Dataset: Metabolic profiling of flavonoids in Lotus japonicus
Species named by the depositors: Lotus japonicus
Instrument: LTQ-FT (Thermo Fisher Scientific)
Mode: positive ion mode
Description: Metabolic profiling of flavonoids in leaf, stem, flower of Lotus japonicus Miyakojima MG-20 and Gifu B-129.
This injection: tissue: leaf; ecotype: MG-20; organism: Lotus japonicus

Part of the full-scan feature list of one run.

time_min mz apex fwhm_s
36.33 1011.2199 2.2e4 11
36.33 346.0825 1.9e4 13
36.33 790.7227 1.9e4 11
36.33 820.7345 1.7e4 6
36.34 331.0772 3.8e4 15
36.34 973.4736 1.7e4 16
36.34 686.1185 1.6e4 15
36.36 642.1746 4.7e4 12
36.36 1019.2753 3.6e4 9
36.36 676.1131 1.7e4 14
36.36 405.1326 1.6e4 10
36.37 479.1229 3.3e4 16
36.37 677.1209 2.9e4 14
36.37 716.2303 2.2e4 11
36.37 382.0309 2.0e4 153
36.39 687.1117 2.5e4 15
36.39 981.2085 2.3e4 14
36.40 667.1656 2.4e4 16
36.40 775.2154 1.7e4 10
36.40 790.2212 1.6e4 12
36.42 250.2104 5.5e4 15
36.42 627.1690 3.4e4 9
36.42 389.1436 1.9e4 10
36.42 958.4672 1.8e4 20
36.43 615.1721 8.0e4 18
36.43 681.1701 6.4e4 9
36.43 655.1038 5.2e4 10
36.43 905.3777 2.1e4 24
36.45 316.0717 3.8e4 9
36.45 647.1096 3.7e4 9
36.45 612.1632 2.1e4 7
36.45 367.1616 1.9e4 9
36.45 659.0992 1.8e4 10
36.45 637.1545 1.7e4 11
36.46 261.1319 3.2e4 5
36.46 464.1173 3.0e4 7
36.46 267.2370 3.0e4 5
36.46 646.1020 1.8e4 6
36.48 949.2676 2.8e4 7
36.48 609.2695 1.6e4 11
36.50 400.0388 3.4e4 14
36.50 402.0357 2.1e4 11
36.53 605.1900 1.7e4 9
36.55 272.1924 7.7e4 12
36.56 505.3638 5.4e4 8
36.56 897.2495 3.7e4 5
36.56 889.7909 1.8e4 26
36.57 821.2679 2.2e4 7
36.57 350.0909 2.1e4 5
36.57 821.4227 1.7e4 20
36.59 261.1320 3.7e4 6
36.59 284.2081 2.6e4 11
36.60 821.3466 3.1e4 4
36.60 821.1932 2.5e4 7
36.60 493.7958 1.5e4 6
36.62 1160.3587 3.8e4 19
36.62 1181.3333 2.0e4 6
36.64 261.1321 3.4e4 10
36.64 434.1191 1.6e4 10
36.65 289.5847 8.3e4 20
36.65 480.9867 3.3e4 17
36.65 378.0315 3.1e4 6
36.65 478.9895 2.7e4 13
36.65 482.9844 1.9e4 13
36.65 306.2654 1.6e4 12
36.67 762.6784 2.8e4 9
36.68 376.0343 3.3e4 20
36.70 578.6769 2.4e4 18
36.71 579.1478 6.6e4 15
36.71 250.2106 5.3e4 8
36.71 433.1154 5.1e4 14
36.71 762.6078 3.5e4 7
36.71 762.8221 2.3e4 19
36.71 712.0350 2.2e4 7
36.71 256.1767 1.8e4 14
36.73 290.0868 3.3e4 20
36.73 871.2958 1.7e4 11
36.74 762.7508 2.2e4 9
36.78 579.1530 1.0e5 21
36.80 887.2344 8.1e4 12
36.80 1179.3308 7.9e4 13
36.80 1176.3231 2.3e4 12
36.80 580.1510 2.2e4 20
36.82 618.6620 7.9e4 10
36.82 370.6043 4.1e4 14
36.82 598.1485 1.7e4 11
36.85 689.0919 1.7e4 9
36.87 723.1429 4.4e4 11
36.87 261.1319 4.2e4 22
36.87 725.1394 2.8e4 11
36.87 519.2102 2.2e4 10
36.87 715.1489 2.1e4 13
36.88 687.0948 2.7e4 10
36.88 350.0908 2.1e4 10
36.90 949.2688 7.3e4 9
36.92 505.3638 8.2e4 43
36.94 250.2105 5.0e4 13
37.01 879.1152 2.0e4 7
37.01 878.8637 1.9e4 14
37.04 540.9496 2.9e4 40
37.04 271.1854 2.3e4 8
37.04 783.2392 2.2e4 8
37.04 805.2211 1.7e4 8
37.05 800.2660 2.4e4 8
37.07 284.2079 3.4e4 9
37.07 376.0342 2.8e4 34
37.08 786.3074 3.9e4 10
37.08 769.2810 3.7e4 10
37.10 252.2180 9.6e4 10
37.10 751.2699 6.7e4 9
37.10 295.2685 6.5e4 7
37.10 791.2628 3.0e4 10
37.12 272.1924 7.1e4 33
37.15 643.3738 3.0e4 7
37.15 878.9481 1.7e4 24
37.16 250.2104 5.1e4 23
37.16 267.2370 3.5e4 17
37.16 811.5678 1.8e4 17
37.18 1020.3423 3.5e4 9
37.19 284.2079 3.3e4 4
37.22 853.3724 2.1e4 18
37.24 295.2685 6.6e4 19
37.24 344.1354 4.3e4 4
37.24 261.1319 3.1e4 15
37.24 947.9687 2.2e4 10
37.26 775.9760 2.9e4 9
37.26 775.8839 2.3e4 12
37.26 853.4720 1.7e4 23
37.29 378.0311 2.4e4 17
37.29 853.1720 2.0e4 10
37.29 948.3032 1.8e4 18
37.30 578.1899 6.6e4 9
37.30 518.2159 3.1e4 8
37.30 605.1898 2.4e4 15
37.30 711.3114 2.0e4 7
37.30 711.4784 1.8e4 16
37.30 853.5727 1.7e4 8
37.32 948.0811 1.8e4 11
37.33 935.3872 4.0e4 10
37.33 346.0824 2.9e4 8
37.33 715.1253 2.6e4 9
37.33 697.1759 1.6e4 7
37.35 675.1932 8.6e4 8
37.35 721.2378 8.1e4 10
37.35 267.2370 3.3e4 6
37.35 776.0666 2.2e4 10
37.35 775.7927 1.8e4 16
37.35 609.2695 1.8e4 55
37.35 509.1335 1.7e4 7
37.35 761.2309 1.6e4 9
37.36 344.1354 8.3e4 10
37.36 756.2755 3.0e4 9
37.36 776.1578 1.7e4 7
37.38 853.2718 2.4e4 5
37.38 434.0452 1.8e4 13
37.40 685.2353 1.5e4 15
37.41 357.1195 5.9e4 10
37.41 250.2104 5.3e4 7
37.43 284.2079 3.5e4 19
37.44 711.2277 1.9e4 7
37.46 667.3009 7.5e4 9
37.46 271.1854 2.1e4 4
37.48 738.2846 2.4e4 8
37.49 295.2684 5.8e4 4
37.49 1118.7314 2.2e4 37
37.50 359.1329 2.6e4 13
37.50 354.1774 2.5e4 14
37.52 376.0340 2.7e4 9
37.54 349.1849 1.6e4 116
37.55 271.1857 2.5e4 10
37.57 328.2343 2.8e4 70
37.58 707.1312 3.8e4 10
37.58 919.2569 3.1e4 7
37.58 697.1762 2.5e4 10
37.58 677.1698 2.0e4 9
37.60 346.0825 5.5e4 10
37.60 430.0496 4.3e4 15
37.60 706.1236 1.8e4 10
37.61 715.1255 6.0e4 10
37.61 509.1336 5.6e4 7
37.61 672.1850 4.0e4 7
37.61 284.2080 3.6e4 13
37.61 670.2382 3.4e4 10
37.61 432.0466 2.5e4 13
37.61 1041.2304 2.2e4 7
37.61 691.1587 1.8e4 9
37.61 936.3910 1.8e4 11
37.63 973.4726 2.5e4 11
37.63 719.1206 2.2e4 9
37.63 1017.2634 1.9e4 8
37.63 412.1002 1.7e4 13
37.66 766.2205 2.5e4 7
37.67 858.3083 3.5e4 12
37.67 300.2029 2.2e4 36
37.69 295.2685 6.6e4 16
37.69 420.6430 4.4e4 14
37.69 603.1688 3.9e4 8
37.69 261.1320 3.4e4 17
37.71 420.6409 6.2e4 8
37.71 420.6359 2.5e4 8
